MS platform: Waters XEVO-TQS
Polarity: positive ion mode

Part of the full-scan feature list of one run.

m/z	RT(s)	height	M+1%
760.235	569	1.3e7	-
759.595	569	1.2e7	-
757.483	569	1.0e7	-
542.414	572	7.8e6	-
798.703	572	7.4e6	-
542.350	575	8.6e6	-
570.451	582	1.5e7	-
570.067	582	1.2e7	-
570.707	582	9.8e6	-
570.003	582	9.4e6	-
569.939	582	9.2e6	-
542.286	582	7.5e6	-
628.251	582	7.3e6	-
542.542	582	7.1e6	-
570.515	585	1.4e7	-
570.579	585	1.4e7	-
570.195	585	1.4e7	-
570.643	585	1.2e7	-
570.835	585	1.0e7	-
518.090	585	7.0e6	-
570.323	588	1.4e7	-
570.259	588	1.4e7	-
570.387	588	1.4e7	-
570.131	588	1.1e7	-
445.693	591	8.4e6	-
797.935	594	9.8e6	-
570.899	594	7.1e6	-
474.434	597	8.8e6	-
473.986	597	7.7e6	-
750.378	601	9.4e6	-
711.334	601	7.5e6	-
609.817	604	1.0e7	-
430.265	604	7.7e6	-
752.362	607	1.0e7	-
752.426	607	9.8e6	-
610.009	607	9.4e6	-
606.168	607	9.4e6	-
540.046	613	1.1e7	-
797.999	613	1.0e7	-
518.090	613	9.5e6	-
584.661	613	8.9e6	-
584.021	613	8.6e6	-
528.460	613	8.0e6	-
562.065	613	7.9e6	-
754.538	616	1.2e7	-
609.945	616	1.1e7	-
610.073	616	1.0e7	-
609.753	616	1.0e7	-
584.085	616	8.7e6	-
534.669	616	8.1e6	-
539.854	616	7.8e6	-
754.602	620	8.5e6	-
609.625	620	8.5e6	-
562.705	620	7.6e6	-
401.779	623	1.1e7	-
609.689	623	8.4e6	-
430.393	623	8.4e6	-
622.746	623	8.2e6	-
474.498	626	1.1e7	-
609.561	626	9.7e6	-
610.137	626	8.9e6	-
446.525	626	8.4e6	-
606.104	626	8.1e6	-
584.597	629	9.4e6	-
684.771	629	7.3e6	-
628.315	632	1.0e7	-
610.201	632	9.7e6	-
496.134	632	9.6e6	-
610.265	635	8.9e6	-
517.962	635	7.9e6	-
460.608	635	7.6e6	-
496.262	639	1.0e7	-
798.575	639	1.0e7	-
496.198	639	9.9e6	-
583.829	639	9.6e6	-
711.270	639	9.6e6	-
562.642	639	8.5e6	-
570.195	639	8.3e6	-
473.858	639	7.8e6	-
684.387	639	7.3e6	-
474.114	642	1.0e7	-
430.265	642	7.6e6	-
539.982	645	1.2e7	-
753.770	645	1.1e7	-
473.922	645	7.6e6	-
798.511	648	1.0e7	-
518.154	648	1.0e7	-
518.026	648	9.8e6	-
474.562	648	9.7e6	-
622.682	651	9.2e6	-
496.006	651	8.0e6	-
797.807	654	8.7e6	-
539.790	654	8.0e6	-
239.754	654	7.7e6	-
533.645	658	8.4e6	-
496.454	661	1.0e7	-
460.287	661	9.7e6	-
711.334	661	8.9e6	-
539.918	661	8.7e6	-
606.040	661	7.8e6	-
570.323	664	9.4e6	-
621.658	664	9.1e6	-
570.515	664	9.0e6	-
628.699	664	8.5e6	-
622.746	664	8.3e6	-
606.232	667	9.6e6	-
609.881	667	9.3e6	-
540.686	667	9.2e6	-
562.001	667	8.7e6	-
606.104	670	1.0e7	-
562.065	670	1.0e7	-
628.379	670	9.2e6	-
518.602	670	8.7e6	-
606.552	670	8.5e6	-
606.360	673	1.3e7	-
570.195	673	8.7e6	-
570.131	673	8.2e6	-
562.129	676	1.0e7	-
430.457	676	8.1e6	-
540.814	676	8.0e6	-
583.957	676	7.8e6	-
325.921	676	7.6e6	-
628.635	680	8.3e6	-
628.571	680	7.9e6	-
584.853	680	7.8e6	-
528.076	680	7.0e6	-
752.426	683	8.1e6	-
578.708	683	7.6e6	-
488.069	686	8.6e6	-
628.187	686	8.5e6	-
430.265	686	8.1e6	-
562.578	689	9.8e6	-
628.443	692	1.1e7	-
496.518	692	8.9e6	-
540.878	695	8.6e6	-
528.140	702	8.5e6	-
583.893	702	8.4e6	-
750.378	705	9.8e6	-
606.616	705	7.7e6	-
584.021	711	9.2e6	-
570.195	711	7.2e6	-
629.019	714	6.8e6	-
628.507	718	9.4e6	-
584.917	718	8.4e6	-
240.586	718	7.3e6	-
305.692	721	9.4e6	-
570.579	721	8.1e6	-
517.898	724	9.3e6	-
528.076	724	8.2e6	-
540.942	727	8.3e6	-
599.127	730	8.5e6	-
665.696	730	8.0e6	-
388.592	730	8.0e6	-
584.789	733	8.8e6	-
562.001	737	9.8e6	-
539.918	740	1.0e7	-
541.006	740	9.5e6	-
430.393	743	8.9e6	-
711.270	743	8.7e6	-
555.280	743	8.2e6	-
687.011	743	8.0e6	-
518.474	746	9.8e6	-
528.588	746	8.4e6	-
539.982	749	9.1e6	-
555.216	749	7.5e6	-
513.737	752	1.3e7	-
180.727	752	9.1e6	-
628.571	752	9.0e6	-
180.663	752	9.0e6	-
181.047	756	1.2e7	-
180.855	756	1.1e7	-
181.303	756	9.9e6	-
562.578	756	9.1e6	-
561.937	756	8.6e6	-
628.251	756	8.6e6	-
540.814	756	8.2e6	-
528.652	759	9.8e6	-
496.582	759	8.9e6	-
139.561	762	1.2e7	-
606.552	762	1.0e7	-
181.239	762	1.0e7	-
496.518	762	9.7e6	-
528.524	762	9.4e6	-
181.175	765	1.3e7	-
518.090	765	9.3e6	-
496.070	765	8.1e6	-
606.488	768	9.8e6	-
628.635	768	8.6e6	-
628.315	768	7.5e6	-
430.201	771	1.0e7	-
181.111	775	1.2e7	-
460.543	775	1.1e7	-
584.661	775	1.0e7	-
666.656	775	8.6e6	-
473.986	775	8.5e6	-
528.588	775	8.2e6	-
683.938	775	8.1e6	-
750.378	775	7.5e6	-
488.005	775	7.3e6	-
305.692	778	9.1e6	-
180.983	781	1.2e7	-
140.329	781	1.1e7	-
540.878	781	7.3e6	-
180.919	784	1.1e7	-
516.746	787	7.6e6	-
528.460	790	1.2e7	-
180.791	790	1.1e7	-
754.538	790	8.9e6	-
334.820	797	7.9e6	-
528.204	800	1.0e7	-
606.104	800	8.3e6	-
570.387	800	8.1e6	-
585.045	800	7.4e6	-
474.114	803	9.6e6	-
797.999	806	9.4e6	-
628.507	806	9.4e6	-
570.451	806	9.1e6	-
430.329	806	8.9e6	-
496.454	806	8.4e6	-
540.942	806	7.6e6	-
578.708	806	7.3e6	-
753.770	809	7.4e6	-
606.232	816	9.8e6	-
387.888	816	8.5e6	-
540.750	816	8.5e6	-
496.518	819	8.7e6	-
583.829	825	9.9e6	-
798.511	825	8.9e6	-
628.827	825	8.8e6	-
487.941	825	8.6e6	-
606.616	825	8.0e6	-
488.453	825	7.6e6	-
474.562	828	9.3e6	-
561.937	828	8.3e6	-
561.873	828	8.1e6	-
334.820	828	7.8e6	-
240.586	835	8.6e6	-
325.921	838	1.0e7	-
598.935	838	8.2e6	-
528.140	841	1.1e7	-
606.552	841	1.1e7	-
584.917	841	8.3e6	-
488.325	844	8.5e6	-
489.669	844	8.5e6	-
496.134	844	8.2e6	-
539.854	847	7.8e6	-
583.893	854	9.0e6	-
754.538	854	8.7e6	-
326.626	857	8.1e6	-
753.770	857	7.7e6	-
540.046	860	8.6e6	-
528.524	863	1.0e7	-
387.888	863	7.8e6	-
488.133	869	8.4e6	-
570.259	869	8.0e6	-
305.692	873	8.4e6	-
628.379	879	1.0e7	-
496.262	879	9.8e6	-
628.443	879	8.7e6	-
628.187	879	7.8e6	-
561.873	879	7.4e6	-
